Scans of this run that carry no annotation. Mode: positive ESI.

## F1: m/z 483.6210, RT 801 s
MZ	171.0744	189.0968	227.1093	228.1007
height	17	7	100	13

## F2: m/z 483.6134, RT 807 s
MZ	153.1223	171.0743	189.1230	227.0961	228.0683	283.0781	284.2617	371.2675	405.1797	464.2507	465.3303	465.9692	466.3789	467.3211
height	8	19	7	100	13	5	7	5	6	4	15	5	6	5

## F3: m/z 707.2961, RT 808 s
MZ	225.0452	433.1268	451.1114	501.2766	505.2774	519.2689	520.2681	705.4551
height	6	7	17	4	25	19	5	100

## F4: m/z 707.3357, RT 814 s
MZ	451.1689	453.1629	505.3112	519.3231	520.3080	521.2637	535.3622	607.3020	647.3232	663.3417	669.3356	691.3793	693.2914	705.4428
height	12	7	32	13	6	10	7	6	7	67	7	7	16	100

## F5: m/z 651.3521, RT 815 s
MZ	249.0444	393.0907	395.1990	461.2746	463.2822	477.2847	491.3196	505.3082	506.2805	603.5786	613.3605	614.3987	631.3696	649.3631
height	8	11	9	9	18	15	12	100	25	8	33	10	10	22

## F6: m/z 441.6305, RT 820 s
MZ	159.1435	175.0760	177.1181	187.1149	191.1364	192.1483	215.2411	233.1439	235.1828	245.1701	287.1598	395.3667	423.3574	425.3634
height	56	45	86	33	35	32	35	91	100	56	54	31	60	31

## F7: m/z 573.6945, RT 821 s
MZ	317.2017	393.1606	473.3566	528.1332	529.1792	531.1505	535.2716	536.3058	538.2785	539.3069	554.3883	555.2878	556.4749	557.3035
height	28	39	27	26	32	34	32	62	39	27	45	43	100	42

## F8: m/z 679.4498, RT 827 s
MZ	197.0290	211.0728	213.1217	227.1354	235.0646	249.0570	423.1792	424.1310	491.3218	492.3104	493.3036	505.3160	506.2924
height	6	10	5	8	5	9	52	10	73	24	6	100	25

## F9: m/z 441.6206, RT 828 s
MZ	229.1137	233.0609	239.1346	285.2225	298.1984	313.3191	353.1737	399.2348	400.1329	405.2381	422.4208	423.2705	424.2626	425.2148
height	24	26	39	29	25	24	27	28	40	24	34	100	42	33

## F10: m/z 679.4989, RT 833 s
MZ	211.0514	227.0709	249.0648	423.1509	424.1304	491.2876	492.2987	503.3299	505.3050	506.3039	507.2818	677.3746
height	10	7	15	74	11	89	26	6	100	27	8	12

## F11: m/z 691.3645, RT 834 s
MZ	209.0796	249.0592	435.1798	436.1039	503.3564	504.3177	505.2972	506.3116
height	21	8	34	5	100	30	91	22

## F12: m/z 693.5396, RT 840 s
MZ	211.0898	227.0899	249.0697	437.1872	505.3010	506.2941
height	9	8	9	35	100	30

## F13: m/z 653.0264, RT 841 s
MZ	227.1028	245.1060	379.2252	397.1719	398.1792	465.2926	483.4042
height	27	9	5	100	17	10	15

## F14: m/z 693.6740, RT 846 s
MZ	211.0611	227.0984	249.0756	437.2062	438.1836	505.2910	506.2900
height	9	8	9	43	11	100	25

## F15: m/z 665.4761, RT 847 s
MZ	227.0926	249.0536	407.2376	409.1721	410.1698	477.3195	478.3308	479.3354	505.2731	506.3172	607.2677	608.3716	629.3791	663.4841
height	7	6	5	47	16	100	31	5	68	15	9	5	5	9

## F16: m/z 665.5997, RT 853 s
MZ	407.1786	409.1889	475.3466	477.3050	478.2897	491.3177	505.3171	506.3359	551.2577	607.2860	608.3278	629.3490	631.2968	663.3416
height	22	36	39	62	20	18	100	30	28	43	17	47	17	46

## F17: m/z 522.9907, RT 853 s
MZ	255.1523	270.3130	271.2631	351.1277	461.3686	477.3620	503.3712	505.4195	507.2900
height	8	100	7	5	5	5	5	8	5

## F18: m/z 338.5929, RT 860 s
MZ	125.1684	135.1796	163.1402	177.1540	191.1613	205.1276	219.1481	233.2475	254.0933	296.2964	303.2960	304.2997	321.2798	322.2697
height	6	7	7	8	8	6	8	9	6	7	86	8	100	8

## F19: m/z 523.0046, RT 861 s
MZ	270.3178	271.2590	297.1403	298.3522	321.1857	322.1192	350.1897	351.1878	465.3304	477.3084	479.2445	503.3178	504.3266	505.3550
height	100	19	11	99	10	11	10	12	34	14	16	21	12	11

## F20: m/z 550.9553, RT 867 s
MZ	298.3296
height	100

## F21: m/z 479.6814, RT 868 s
MZ	197.1119	198.1342	239.0531	265.2867	283.1270	421.3046	437.3202	449.2098	458.2397	460.4719	461.3004	462.4135	463.2715	477.3099
height	100	21	13	13	8	13	10	6	11	7	18	9	17	14

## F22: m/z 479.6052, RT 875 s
MZ	197.0869	239.1567	265.2181	393.0844	435.3458	451.3095	452.3513	458.4724	459.3633	460.3757	460.9670	461.3774	462.3186	463.3203
height	100	22	17	14	20	16	17	20	17	14	18	24	16	23

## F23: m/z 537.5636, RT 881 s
MZ	197.1185	213.0657	255.1239	256.1586	491.3407	492.3595
height	7	10	100	15	16	6

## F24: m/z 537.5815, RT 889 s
MZ	197.0788	213.1359	255.1333	256.1220	491.3106	497.2024
height	13	5	100	14	7	10

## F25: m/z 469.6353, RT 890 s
MZ	270.2307	283.1899	299.1847	327.2430	337.1389	343.1012	387.1251	409.3212	433.2849	434.3234	451.2301	452.3857	453.3962	467.3414
height	100	46	18	23	18	23	21	18	28	18	47	38	18	25

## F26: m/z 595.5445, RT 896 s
MZ	255.1306	271.1056	313.2081	314.1911	536.4242	593.3900
height	29	14	100	12	4	5

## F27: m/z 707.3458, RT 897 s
MZ	225.0836	429.2987	449.2364	451.1724	505.2986	519.3837	520.3378	607.3430	635.3629	663.3577	671.3994	673.3702	693.2280	705.4524
height	7	9	12	20	35	65	22	16	25	100	12	6	7	38

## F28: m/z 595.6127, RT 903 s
MZ	213.1070	255.1242	271.1200	313.1533	314.2280
height	6	26	15	100	16

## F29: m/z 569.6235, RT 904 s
MZ	213.1027	255.1306	271.1803	283.1617	313.1615	314.1895	327.1671	371.1868	525.1621	535.3610	550.5127	551.3573	552.2795	553.3046
height	6	28	7	7	100	21	9	31	5	22	6	15	9	18

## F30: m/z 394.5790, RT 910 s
MZ	134.1365	135.1391	282.1992	322.2598	323.2452	324.2570
height	100	11	10	31	44	6

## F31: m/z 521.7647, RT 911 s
MZ	239.0796	270.3232	292.1843	298.2699	408.3344	461.3575	462.3312	463.2570	502.1428	503.2875	504.3609	505.3024	506.2531	512.7974
height	50	27	8	51	6	100	25	22	15	16	9	15	10	9

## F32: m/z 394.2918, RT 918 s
MZ	134.1661	199.0831	211.1213	251.1584	267.1479	268.1619	269.1652	270.1685	291.1951	309.1729	322.2283	323.2045	335.2080	336.2137
height	20	9	10	9	23	100	36	5	5	6	7	9	17	5

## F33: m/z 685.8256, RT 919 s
MZ	214.0530	427.1219	495.2457	515.3073	517.3342	640.3986	641.3682	660.3658	666.2902	667.0976	680.2934	681.9635	683.1562	683.4040
height	23	26	31	100	28	51	44	21	54	26	41	27	26	48

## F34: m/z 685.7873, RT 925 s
MZ	429.1438	430.9591	512.3029	516.4905	534.4285	550.0552	572.0845	575.3969	611.2425	613.2195	629.3345	640.3639	641.2405	683.2618
height	51	33	34	45	26	34	31	29	28	88	39	41	34	100

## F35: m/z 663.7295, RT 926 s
MZ	495.2674	496.1370	551.2643	552.2766	553.2959	607.3151	608.2972	609.2214
height	13	4	52	21	5	100	43	5

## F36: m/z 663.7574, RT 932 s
MZ	495.2809	496.2690	549.2654	551.2761	552.2697	607.2870	608.2728	609.2964
height	17	5	6	61	28	100	45	6

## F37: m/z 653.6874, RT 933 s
MZ	271.1658	313.1630	314.1558	329.1382	371.1964	372.2009
height	9	24	5	14	100	19

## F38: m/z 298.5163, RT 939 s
MZ	180.0530	183.0844	195.0531	196.9905	198.0413	199.8969	236.2097	253.0755	254.9636	256.1454	257.9278	270.2368	280.1503	280.3389
height	60	32	37	100	36	56	50	72	75	25	60	99	35	35

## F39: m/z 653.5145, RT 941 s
MZ	271.1613	313.1607	314.3581	317.2653	329.2039	339.1936	371.2050	372.2051	399.1968	485.2556	609.3396	611.3011	635.4873	651.4227
height	10	40	8	6	23	15	100	22	6	11	10	7	8	80

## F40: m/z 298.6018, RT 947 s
MZ	147.0219	163.1782	186.9583	231.0843	237.2406	253.1229	256.2988	268.2410	270.2022	278.9639	279.1833	280.0623	280.2169	280.9857
height	28	19	15	20	31	100	33	24	41	23	23	19	18	30

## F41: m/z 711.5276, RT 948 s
MZ	329.2139	371.2716	372.2074	387.2111	429.2614	430.2684	608.2828	663.3666	664.3875	665.3522	709.4438
height	7	26	7	12	100	27	11	4	64	17	13

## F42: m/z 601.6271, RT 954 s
MZ	291.1703	300.9309	349.1309	350.0859	415.2626	459.2991	460.2549	471.3317	543.3955	583.2777	599.4003
height	7	4	100	10	16	6	7	5	5	4	14

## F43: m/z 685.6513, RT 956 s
MZ	355.0200	371.2408	429.2661	430.0892	513.2319	515.3275	597.2523	640.2584	641.2637	642.3494	651.3488	667.2292	681.9863	683.3885
height	9	13	43	10	8	11	8	78	26	8	15	8	10	100

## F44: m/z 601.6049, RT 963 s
MZ	265.2747	323.2621	349.1619	350.1555	415.2202	543.2727	544.1268	555.4779	557.3032	583.3157	584.2887	585.1218	597.4242	599.4196
height	18	17	73	14	61	16	18	15	29	56	21	16	17	100

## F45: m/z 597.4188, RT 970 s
MZ	255.1475	271.0867	313.1694	314.1725	371.1837	536.4979	537.4438	578.4208	595.4266
height	34	13	100	10	7	16	7	6	17

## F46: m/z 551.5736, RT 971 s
MZ	253.0637	295.1340	298.3112	299.2974	323.2304	324.2540	425.1401	505.3129	507.2253	509.2924	510.3098	532.4070	533.2139	534.7010
height	16	31	100	20	16	10	10	9	11	46	9	9	10	10

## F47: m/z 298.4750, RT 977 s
MZ	100.1150	128.0212	180.9593	182.2098	198.9603	209.1154	212.1148	250.9765	253.0825	254.2030	269.2706	274.9295	277.9907	281.3029
height	44	36	64	34	45	34	65	44	34	100	55	37	46	43

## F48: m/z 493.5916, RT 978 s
MZ	269.1140	381.2284	382.2537
height	15	100	22

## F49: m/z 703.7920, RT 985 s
MZ	263.0726	350.1374	419.1681	420.1476	440.2096	495.4539	569.2937	570.3555	577.2575	639.6627	653.9911	659.9280	683.3974	686.5478
height	29	9	62	19	10	8	100	44	18	11	9	9	10	9

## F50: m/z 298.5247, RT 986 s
MZ	132.9438	146.0845	167.1802	178.9277	185.2404	218.9897	228.8031	236.9289	252.1192	252.7742	254.8961	256.1122	256.9589	270.2643
height	81	65	58	64	39	44	52	39	48	55	52	39	41	100

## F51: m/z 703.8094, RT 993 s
MZ	263.0992	350.2753	419.0870	477.2659	503.1657	561.4189	569.3331	573.4448	577.2762	659.4835	666.2956	685.4283	686.4952	701.6825
height	28	30	41	25	43	34	64	47	67	29	26	42	27	100

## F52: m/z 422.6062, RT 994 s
MZ	134.1328	148.1293	296.2056	322.2256	336.2601	337.2736	338.2729	350.2771	351.2432
height	29	14	8	8	100	37	7	8	7

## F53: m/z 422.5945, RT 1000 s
MZ	134.1328	148.1362	322.2534	336.2711	337.2337	350.2691	351.2713
height	13	12	7	100	34	8	8

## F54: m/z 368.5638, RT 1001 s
MZ	202.9907	268.2040	324.2598	349.1647	351.1440
height	7	7	100	5	7

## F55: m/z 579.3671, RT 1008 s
MZ	239.1278	265.2162	297.2011	326.2296	469.1665	503.2896	521.3275	559.4259	560.3591	561.3350	562.4661	563.1938	575.2761	577.3790
height	6	7	45	10	6	7	6	9	12	8	25	6	12	100

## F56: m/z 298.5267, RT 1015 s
MZ	156.9594	185.1479	212.0239	242.1066	250.7408	254.1479	256.2509	256.9517	263.2414	266.1467	270.2841	278.9931	281.0250	287.7095
height	51	56	41	83	48	71	53	32	33	44	100	54	35	48

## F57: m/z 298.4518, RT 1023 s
MZ	100.0500	154.9912	177.2095	182.9282	199.9282	200.9585	216.9283	240.0844	253.1957	256.2307	256.9455	270.1189	279.1799	282.2095
height	39	37	70	66	75	59	51	80	100	62	47	52	73	52

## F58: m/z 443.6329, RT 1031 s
MZ	261.0971	275.0764	306.7796	308.8147	311.2841	325.2529	379.2081	385.2388	397.3117	399.1961	424.3926	425.2622	426.4931	427.2417
height	100	20	24	19	22	19	38	39	24	40	45	63	20	43

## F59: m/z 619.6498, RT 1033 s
MZ	393.2929	419.3336	437.2193	447.2706	499.3306	560.5001	561.2101	573.3405	575.4281	600.4144	601.3705	602.4551	603.2653	617.4107
height	36	60	89	45	74	73	31	49	32	39	61	31	100	77

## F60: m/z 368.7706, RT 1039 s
MZ	324.3584	325.3577	327.2120	333.1787
height	100	22	6	4

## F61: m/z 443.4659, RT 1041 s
MZ	226.8816	261.1047	275.0921	306.8068	308.8529	311.3570	374.0810	397.0297	398.1417	399.2125	424.0448	425.2941	427.1760	441.2850
height	24	100	22	39	27	34	21	32	42	23	19	27	20	38

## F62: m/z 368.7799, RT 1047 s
MZ	284.8133	287.2911	324.3100	324.8969	325.2730	326.1578	327.0693	345.1035	345.9933	346.6778	356.3822	356.8683	360.7761	367.2493
height	10	5	100	5	9	5	7	5	7	5	5	5	6	6

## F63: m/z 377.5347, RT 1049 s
MZ	157.0786	171.1031	183.0910	195.1136	223.1736	227.1831	251.1465	253.1678	265.2075	269.1883	283.2333	293.1719	297.1522	307.2228
height	10	15	14	14	10	9	45	12	8	11	13	100	11	28

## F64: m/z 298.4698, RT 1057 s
MZ	139.0842	185.9815	198.9563	216.9995	217.8961	218.9680	228.0796	255.0736	273.9913	278.0703	279.1647	288.1070	293.9958
height	24	41	100	50	27	25	37	27	22	62	47	31	44

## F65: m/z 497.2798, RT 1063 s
MZ	283.1909	373.2274	419.2272	454.9757	455.3703	457.1761	474.4340	476.7489	477.2849	478.0768	479.1782	480.0652	489.9953	495.1365
height	47	40	100	71	44	53	56	54	39	49	93	53	42	36

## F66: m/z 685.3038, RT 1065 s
MZ	355.0506	429.0377	430.0490	431.0260	648.5544	649.5997	666.6331	667.6041	668.6064
height	5	21	10	6	7	4	100	49	12

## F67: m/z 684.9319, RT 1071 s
MZ	428.9941	430.0277	648.5436	649.6257	666.6108	667.5809	668.6203
height	16	5	8	4	100	48	11

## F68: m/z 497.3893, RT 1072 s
MZ	283.1720	323.1799	399.0066	419.1523	455.3017	457.2088	473.2963	473.7502	474.8590	475.1853	479.1553	480.0280	481.2577	484.3339
height	44	33	44	79	59	33	29	46	44	29	100	49	32	38

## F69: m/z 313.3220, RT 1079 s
MZ	171.0771	211.1258	213.1459	225.1382	227.1683	228.1510	239.1741	253.1379	257.1960	267.1990	268.2180	277.1046	295.1446	296.1790
height	12	12	21	18	49	35	13	22	14	100	15	12	55	14

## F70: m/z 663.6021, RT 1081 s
MZ	336.1222	450.1791	495.2233	496.2542	543.3774	549.2524	550.1962	551.2753	552.2592	553.2024	607.3224	608.2952	646.4249	647.3490
height	7	5	16	4	6	20	8	57	18	9	100	46	5	4

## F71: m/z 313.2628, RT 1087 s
MZ	171.0712	197.1214	211.0865	212.1122	225.1502	227.1521	228.1736	239.1511	253.1826	257.1228	267.1818	268.1606	277.2092	295.1984
height	15	16	15	11	12	47	32	13	27	20	100	14	10	54

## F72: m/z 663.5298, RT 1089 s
MZ	336.0982	495.2404	496.2624	543.2812	544.3042	549.2321	550.2312	551.2211	552.2861	607.2925	608.3334	647.1812	647.4268	648.3211
height	10	13	5	21	8	22	5	63	32	100	41	7	7	11

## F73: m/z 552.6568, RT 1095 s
MZ	359.9231	361.8954	362.9072	471.6928	474.1445	491.0211	491.4423	491.8140	492.1735	492.5816	493.8772	522.6060	523.1042	523.6172
height	12	100	8	11	10	9	15	10	8	7	9	9	9	8

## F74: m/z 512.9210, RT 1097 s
MZ	471.7077	484.7968	485.5158	485.8283	486.2571	490.7359	491.2957	491.7337	492.1931	492.8982	493.2408	494.0810	494.6794	506.6020
height	59	100	55	71	62	65	62	73	68	70	68	76	58	64

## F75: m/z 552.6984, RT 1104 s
MZ	359.8722	361.8869	362.8802	471.6770	476.1277	491.0612	491.4666	492.1484	492.3920	492.7037	493.0506	494.0620	523.3920	523.7438
height	14	100	14	13	7	12	13	10	8	9	15	8	16	15

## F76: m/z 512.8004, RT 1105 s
MZ	471.7081	484.7149	485.3928	485.7374	486.2537	489.7034	491.0492	491.8102	492.1516	492.7136	493.0786	494.5897	501.6610	507.5127
height	86	100	72	61	74	70	82	82	67	92	68	92	52	57

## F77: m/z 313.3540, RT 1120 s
MZ	187.2022	211.1434	225.1284	227.1733	228.1746	243.1197	251.1783	253.1461	257.1198	267.1665	268.1860	277.1716	295.1595	296.1769
height	14	23	16	70	37	17	20	35	20	100	21	16	75	19

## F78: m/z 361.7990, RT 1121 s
MZ	172.0056	200.0042	217.9233	261.9831	287.0999	289.8743	290.8886	315.9423	317.8700	327.3068	337.7469	339.1790	340.2332	343.9948
height	33	81	16	97	35	100	16	19	24	13	19	13	16	35

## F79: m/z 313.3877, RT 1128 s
MZ	211.0897	213.1639	225.1684	227.1517	228.1477	231.1068	239.1678	253.1455	257.1709	267.1700	268.1592	277.1432	295.1743	296.2103
height	12	20	13	46	21	14	12	27	16	100	17	18	56	12

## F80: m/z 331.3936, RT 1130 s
MZ	225.1911	227.1489	267.2253	277.1619	285.1876	295.1569	313.1667	314.1858
height	4	10	18	4	4	17	100	19

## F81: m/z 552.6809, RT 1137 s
MZ	359.8652	361.8692	362.8351	473.7850	490.2663	490.6696	491.4130	491.8748	492.2850	493.2008	493.4670	522.8143	523.2446	523.7056
height	12	100	15	9	8	10	16	11	15	15	11	13	15	17

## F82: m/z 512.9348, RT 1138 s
MZ	471.6662	483.2920	484.6747	485.6812	486.1092	486.4286	491.6666	492.2885	492.8980	493.1135	493.6781	494.9134	495.3018	496.3368
height	81	64	65	63	59	95	75	66	62	65	91	68	100	76

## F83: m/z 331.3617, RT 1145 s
MZ	227.1631	267.2020	268.1790	295.1208	296.1436	313.2064	314.1586
height	11	13	5	12	4	100	24

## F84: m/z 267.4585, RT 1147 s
MZ	159.0839	168.9598	173.0751	183.0416	185.2014	197.0866	199.1155	205.0533	206.9905	211.1886	212.1172	225.1418	233.1470	248.1782
height	12	22	12	19	12	100	16	12	16	73	17	57	15	14

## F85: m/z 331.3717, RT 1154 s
MZ	227.1479	267.2242	277.2140	295.1553	313.1916	314.2021
height	8	11	4	8	100	19

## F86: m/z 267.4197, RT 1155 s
MZ	107.1469	150.0844	169.0744	183.0428	187.1159	188.9819	198.1155	202.9595	211.1109	212.0666	220.8969	225.1161	249.1469	258.8655
height	25	19	22	55	14	29	10	18	100	35	16	63	13	23

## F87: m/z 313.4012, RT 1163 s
MZ	107.1080	173.0978	197.1492	211.1375	213.0754	225.1202	227.1456	228.1914	229.1199	239.1178	253.1547	267.1914	268.2342	295.2060
height	10	13	11	20	12	15	40	22	13	10	28	100	17	32

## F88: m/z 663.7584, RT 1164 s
MZ	495.2416	496.1584	551.2074	551.4424	552.2281	607.2690	607.8311	608.2952	609.3558	656.9368
height	12	8	63	5	23	100	5	56	11	4

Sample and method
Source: Fungi
MS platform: amaZon X
Preparation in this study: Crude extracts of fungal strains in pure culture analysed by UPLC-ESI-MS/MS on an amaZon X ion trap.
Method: UPLC-ESI-MS/MS, amaZon X
Material: crude extract of pure fungal culture
Setting: root endosphere isolate
Study: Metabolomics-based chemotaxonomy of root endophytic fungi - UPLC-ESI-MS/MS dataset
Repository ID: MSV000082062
